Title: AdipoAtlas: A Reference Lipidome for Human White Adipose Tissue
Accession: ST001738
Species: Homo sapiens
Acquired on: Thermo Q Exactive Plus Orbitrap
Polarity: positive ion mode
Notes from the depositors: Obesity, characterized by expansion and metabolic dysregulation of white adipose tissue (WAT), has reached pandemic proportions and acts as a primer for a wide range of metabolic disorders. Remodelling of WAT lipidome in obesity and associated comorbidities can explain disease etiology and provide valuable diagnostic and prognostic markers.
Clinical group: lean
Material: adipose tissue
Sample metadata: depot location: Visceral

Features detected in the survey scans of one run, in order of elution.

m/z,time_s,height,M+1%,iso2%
719.541,948,6.2e5,-,-
165.091,949,3.2e6,-,-
141.000,949,4.2e6,-,-
214.085,949,1.5e6,-,-
226.951,950,2.1e6,4,-
223.096,950,1.1e6,-,-
445.367,951,3.1e6,31,5
468.336,951,8.9e5,32,10
214.084,951,1.5e6,-,-
768.553,952,1.9e6,50,-
159.011,952,1.7e6,-,-
519.441,952,1.7e6,38,10
114.092,952,1.4e6,-,-
164.013,952,1.0e6,-,-
226.951,952,1.8e6,-,-
738.549,952,7.1e5,-,-
559.433,953,3.7e6,37,8
452.362,953,3.2e6,32,5
575.407,953,7.1e5,37,-
100.076,954,5.8e6,-,-
214.095,954,1.3e6,11,-
159.030,954,7.2e5,-,-
160.023,954,6.3e5,-,-
141.000,955,4.1e6,-,-
102.092,955,2.7e6,-,-
177.055,955,2.0e6,-,-
232.120,955,1.0e6,-,-
100.076,957,5.6e6,-,-
146.980,957,4.4e6,-,-
149.023,957,1.9e6,-,-
141.000,958,4.4e6,-,-
214.095,958,1.2e6,-,-
532.470,959,2.1e6,36,6
214.084,959,1.4e6,-,-
217.089,959,1.1e6,-,-
535.399,959,1.1e6,-,-
226.951,960,1.5e6,-,-
118.065,961,2.3e6,-,-
102.092,961,1.6e6,-,-
159.030,961,9.4e5,-,-
510.488,961,2.9e6,42,8
114.092,961,1.4e6,-,-
492.477,961,1.4e6,37,7
214.095,961,1.1e6,-,-
742.561,962,1.4e6,32,-
413.378,962,1.1e6,34,-
759.587,963,3.8e6,40,12
184.073,963,1.9e6,-,-
740.543,963,6.9e5,46,-
745.499,963,6.8e5,49,-
105.954,963,6.0e5,-,-
339.289,963,2.3e6,27,-
764.542,963,2.3e6,43,-
368.389,963,2.0e6,27,-
551.503,963,1.9e6,42,11
716.567,963,1.1e6,-,-
792.575,963,6.8e5,37,-
121.966,963,6.5e5,-,-
775.547,963,5.9e5,-,-
740.558,964,2.4e6,-,-
580.493,964,1.4e6,-,-
236.071,964,9.7e5,-,-
691.575,964,9.3e5,36,9
797.529,964,8.3e5,41,-
430.375,964,6.5e5,-,-
184.073,964,3.9e6,-,-
160.023,965,6.4e5,-,-
703.605,965,7.7e5,47,-
141.000,966,4.3e6,-,-
766.535,966,6.9e5,49,-
149.023,966,1.7e6,-,-
371.264,966,1.3e6,-,-
214.095,966,1.2e6,-,-
770.569,967,2.1e6,57,14
862.624,967,8.7e5,56,-
766.542,967,8.1e5,-,-
509.384,967,6.8e5,-,-
703.606,968,1.9e6,-,-
558.485,968,1.6e6,50,-
884.606,968,1.1e6,-,-
722.548,968,2.0e6,88,-
371.766,968,6.2e5,46,-
536.504,969,4.2e6,38,9
833.588,969,3.0e6,-,-
518.493,969,1.3e6,-,-
727.060,969,7.1e5,-,-
102.092,969,2.6e6,-,-
723.885,970,6.4e5,-,-
726.058,970,4.1e6,-,-
828.551,970,3.3e6,51,-
125.000,970,2.4e6,-,-
703.607,970,2.4e6,43,9
703.549,970,1.9e6,40,-
703.616,970,1.0e6,42,22
185.077,970,9.3e5,-,-
636.496,971,5.9e5,-,-
704.545,971,1.2e6,-,-
445.367,971,8.0e5,-,-
859.604,971,7.0e5,-,-
215.096,971,5.8e5,-,-
1428.124,972,2.0e6,-,-
175.891,972,1.2e6,-,-
834.591,972,1.1e6,29,-
118.065,972,2.0e6,-,-
832.584,973,5.8e6,-,-
741.530,973,2.6e6,43,-
1076.840,973,1.9e6,108,-
858.600,973,9.9e5,-,-
776.580,973,6.6e5,48,-
1428.625,973,6.5e5,275,-
830.557,973,5.8e5,-,-
764.558,974,4.6e6,46,-
118.065,976,2.2e6,-,-
159.011,976,1.7e6,-,-
1441.214,976,1.2e6,90,46
790.574,976,1.1e6,52,-
1409.104,976,1.0e6,-,-
149.023,977,1.9e6,-,-
146.980,978,3.7e6,-,-
1410.108,978,9.0e5,-,-
141.000,978,4.2e6,-,-
149.023,978,1.8e6,-,-
794.547,978,9.6e5,-,-
177.055,979,2.0e6,-,-
760.628,979,5.8e6,40,11
544.303,979,1.3e6,43,-
361.273,979,6.6e5,31,-
743.092,979,5.9e5,-,-
793.543,980,1.9e6,-,-
727.038,980,6.4e5,40,-
728.519,981,3.6e6,45,9
737.640,981,1.5e6,-,-
114.092,981,1.4e6,-,-
703.607,981,1.0e6,-,-
1435.121,981,6.1e5,76,-
743.593,981,6.1e5,-,-
214.084,982,1.4e6,-,-
764.522,983,8.8e5,65,-
114.092,984,1.4e6,-,-
740.046,984,7.2e5,46,-
160.023,985,6.5e5,-,-
159.011,986,1.7e6,-,-
751.571,986,1.6e6,49,-
822.521,986,9.6e5,50,-
756.540,986,6.9e5,-,-
141.000,987,4.7e6,-,-
214.095,987,1.6e6,-,-
214.095,987,1.2e6,-,-
214.084,988,1.6e6,-,-
114.092,988,1.3e6,-,-
792.589,988,1.2e6,54,-
184.073,989,5.7e6,-,-
722.511,989,1.4e6,43,-
740.558,989,2.6e6,45,9
766.574,989,1.8e6,55,14
780.044,989,8.9e5,-,-
770.509,989,7.6e5,-,-
748.527,989,7.5e5,52,-
670.147,989,6.7e5,-,-
118.065,990,1.8e6,-,-
149.023,991,1.8e6,-,-
114.092,991,1.2e6,-,-
782.599,991,1.1e6,-,-
141.000,991,4.1e6,-,-
214.084,991,1.3e6,-,-
820.524,993,1.3e6,55,-
779.543,993,1.0e6,-,-
817.558,993,7.9e5,99,-
768.551,993,7.6e5,-,-
700.571,993,6.7e5,-,-
159.011,993,1.7e6,-,-
195.640,993,7.9e5,14,-
887.563,993,6.2e5,45,-
830.566,994,4.2e6,54,10
872.538,994,1.7e6,59,21
904.590,994,1.5e6,40,-
805.052,994,1.4e6,-,-
627.534,994,1.3e6,51,-
520.303,994,8.2e5,-,-
818.562,994,5.7e5,-,-
214.084,995,1.2e6,-,-
232.119,996,9.9e5,-,-
520.436,996,3.9e6,-,-
717.590,997,1.9e6,-,-
159.011,997,2.0e6,-,-
792.551,997,1.1e6,90,-
521.439,998,1.3e6,22,-
578.512,998,1.2e6,35,-
718.594,999,1.1e6,22,-
836.606,1000,6.6e5,-,-
728.559,1000,6.4e5,-,-
100.076,1001,4.9e6,-,-
214.097,1001,7.0e5,-,-
141.000,1001,4.1e6,-,-
214.084,1001,1.4e6,-,-
835.604,1002,2.0e6,-,-
742.574,1002,7.3e5,-,-
698.511,1002,6.1e5,-,-
144.982,1002,4.7e6,-,-
759.604,1003,1.0e6,-,-
